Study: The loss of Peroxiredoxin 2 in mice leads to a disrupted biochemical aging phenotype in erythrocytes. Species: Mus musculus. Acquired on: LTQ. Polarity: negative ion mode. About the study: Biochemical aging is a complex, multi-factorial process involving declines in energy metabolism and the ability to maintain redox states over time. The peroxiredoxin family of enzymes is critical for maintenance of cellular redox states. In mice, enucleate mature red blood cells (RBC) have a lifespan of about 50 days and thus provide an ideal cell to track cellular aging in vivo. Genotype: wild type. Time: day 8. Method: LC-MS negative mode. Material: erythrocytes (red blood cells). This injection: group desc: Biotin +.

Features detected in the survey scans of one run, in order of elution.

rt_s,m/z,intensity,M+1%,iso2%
238,333.4,2.0e3,-,-
238,493.7,1.4e3,-,-
238,314.5,1.3e3,-,-
238,465.5,1.3e3,-,-
238,298.2,7.0e3,-,-
238,341.2,2.2e3,-,-
238,373.4,1.9e3,-,-
238,274.2,1.7e3,-,-
238,455.9,1.7e3,-,-
238,521.6,1.4e3,-,-
238,425.7,1.3e3,-,-
239,266.5,2.1e3,-,-
239,477.9,2.0e3,-,-
239,517.9,1.5e3,-,-
239,363.3,2.2e3,-,-
239,530.4,1.6e3,-,-
239,353.1,1.4e3,-,-
240,356.7,3.4e3,-,-
240,300.8,2.5e3,-,-
240,516.9,1.8e3,-,-
240,417.2,1.7e3,-,-
240,426.6,1.6e3,-,-
240,405.6,1.4e3,-,-
240,518.2,1.4e3,-,-
240,280.3,2.1e3,-,-
240,309.2,1.8e3,-,-
240,367.5,1.6e3,-,-
240,647.4,1.5e3,-,-
240,301.9,1.4e3,-,-
241,259.1,3.7e3,-,-
241,511.2,1.4e3,-,-
241,626.7,1.3e3,-,-
241,302.2,1.8e3,-,-
241,428.5,1.5e3,-,-
242,313.2,1.0e4,-,-
242,399.5,1.8e3,-,-
242,329.5,1.7e3,-,-
242,469.0,1.6e3,-,-
242,637.6,1.4e3,-,-
242,122.3,1.1e4,-,-
242,624.9,3.1e3,-,-
242,410.8,2.2e3,-,-
242,616.2,2.1e3,-,-
242,434.1,2.1e3,-,-
242,366.2,1.9e3,-,-
242,722.8,1.6e3,-,-
242,491.4,1.4e3,-,-
242,527.5,1.4e3,-,-
242,305.2,1.3e3,-,-
242,219.1,9.6e3,-,-
242,215.2,5.6e3,-,-
242,311.0,5.2e3,-,-
242,252.1,3.7e3,-,-
242,354.9,2.8e3,-,-
242,270.2,2.6e3,-,-
242,437.0,1.9e3,-,-
242,619.8,1.8e3,-,-
242,287.1,1.8e3,-,-
242,757.5,1.7e3,-,-
242,481.4,1.7e3,-,-
242,331.4,1.6e3,-,-
242,238.1,1.5e3,-,-
242,490.5,1.5e3,-,-
242,884.6,1.5e3,-,-
242,353.6,1.3e3,-,-
243,219.9,1.4e4,21,-
243,315.9,1.0e4,-,-
243,218.1,6.1e3,-,-
243,217.2,4.7e3,-,-
243,222.1,4.5e3,-,-
243,588.8,4.2e3,34,-
243,327.5,3.3e3,-,-
243,837.4,3.1e3,-,-
243,737.4,2.9e3,-,-
243,519.3,2.6e3,-,-
243,609.9,2.5e3,-,-
243,464.0,2.3e3,-,-
243,414.9,2.2e3,-,-
243,762.3,2.2e3,-,-
243,494.4,2.1e3,-,-
243,859.5,2.0e3,-,-
243,477.2,1.9e3,-,-
243,409.8,1.8e3,-,-
243,659.5,1.7e3,-,-
243,387.1,1.7e3,-,-
243,788.2,1.7e3,-,-
243,658.2,1.6e3,-,-
243,417.7,1.6e3,-,-
243,712.0,1.5e3,-,-
243,332.5,1.5e3,-,-
243,630.8,1.4e3,-,-
243,715.9,1.4e3,-,-
243,432.3,1.3e3,-,-
243,587.7,6.8e3,-,-
243,242.3,4.4e3,-,-
243,334.0,4.2e3,-,-
243,265.4,2.3e3,-,-
243,339.3,2.3e3,-,-
243,300.2,2.3e3,-,-
243,542.4,2.2e3,-,-
243,660.6,2.1e3,-,-
243,110.2,2.0e3,-,-
243,706.2,1.9e3,-,-
243,321.9,1.8e3,-,-
243,564.3,1.6e3,-,-
243,548.0,1.5e3,-,-
243,732.9,1.5e3,-,-
243,695.2,1.5e3,-,-
243,571.6,1.4e3,-,-
243,506.6,1.3e3,-,-
244,586.7,3.3e3,-,-
244,631.6,3.1e3,-,-
244,338.4,2.5e3,-,-
244,291.2,2.1e3,-,-
244,362.6,2.0e3,-,-
244,468.5,1.9e3,-,-
244,404.8,1.8e3,-,-
244,420.1,1.7e3,-,-
244,325.1,1.6e3,-,-
244,576.1,1.6e3,-,-
244,792.4,1.5e3,-,-
244,556.1,1.4e3,-,-
244,370.6,2.3e3,-,-
244,715.0,2.3e3,-,-
244,250.2,2.1e3,-,-
244,582.4,2.0e3,-,-
244,324.2,1.9e3,-,-
244,385.0,1.8e3,-,-
244,342.2,1.6e3,-,-
244,451.9,1.5e3,-,-
244,380.1,1.4e3,-,-
245,648.3,2.3e3,-,-
245,590.7,1.9e3,-,-
245,340.4,1.6e3,-,-
245,358.8,1.6e3,-,-
245,416.5,1.4e3,-,-
245,606.1,3.2e3,-,-
245,206.3,2.6e3,-,-
245,523.7,2.2e3,-,-
245,262.3,2.1e3,-,-
245,272.3,1.8e3,-,-
245,274.7,1.8e3,-,-
245,753.7,1.5e3,-,-
245,426.4,1.4e3,-,-
245,313.2,5.5e3,-,-
245,261.3,2.6e3,-,-
245,350.7,2.0e3,-,-
245,673.2,1.6e3,70,-
245,558.9,1.5e3,-,-
246,587.7,7.8e3,-,-
246,296.4,2.1e3,-,-
246,664.4,2.0e3,-,-
246,373.4,1.9e3,-,-
246,460.9,1.5e3,-,-
246,301.8,7.7e3,-,-
246,627.3,1.7e3,-,-
246,731.1,1.3e3,-,-
247,362.9,2.0e3,-,-
247,441.6,1.9e3,-,-
247,815.8,1.8e3,-,-
247,251.8,1.5e3,-,-
247,500.2,1.4e3,-,-
247,387.9,1.4e3,-,-
247,344.4,1.4e3,-,-
247,615.5,1.4e3,-,-
247,460.3,1.3e3,-,-
248,343.2,2.0e3,-,-
248,628.2,1.8e3,-,-
248,633.8,1.8e3,-,-
248,493.7,1.3e3,-,-
248,348.4,2.8e3,-,-
248,417.0,2.2e3,-,-
248,303.1,2.1e3,-,-
248,495.7,1.7e3,-,-
248,732.7,1.5e3,-,-
248,427.6,1.4e3,-,-
248,280.5,3.9e3,-,-
248,378.8,1.7e3,-,-
248,396.5,1.6e3,-,-
248,640.3,1.6e3,-,-
248,473.7,1.4e3,-,-
248,412.6,1.3e3,-,-
249,330.3,3.1e3,-,-
249,410.6,2.0e3,-,-
249,703.8,1.5e3,51,-
249,530.6,1.4e3,-,-
249,651.8,1.4e3,-,-
249,504.2,1.3e3,-,-
249,314.3,4.4e3,-,-
249,242.3,3.7e3,-,-
249,266.4,2.3e3,-,-
249,328.3,2.3e3,-,-
249,294.1,2.1e3,-,-
249,395.1,2.0e3,-,-
249,420.4,1.9e3,-,-
249,426.7,1.8e3,-,-
249,404.1,1.7e3,-,-
249,419.5,1.5e3,-,-
249,397.0,1.5e3,-,-
249,518.7,1.5e3,-,-
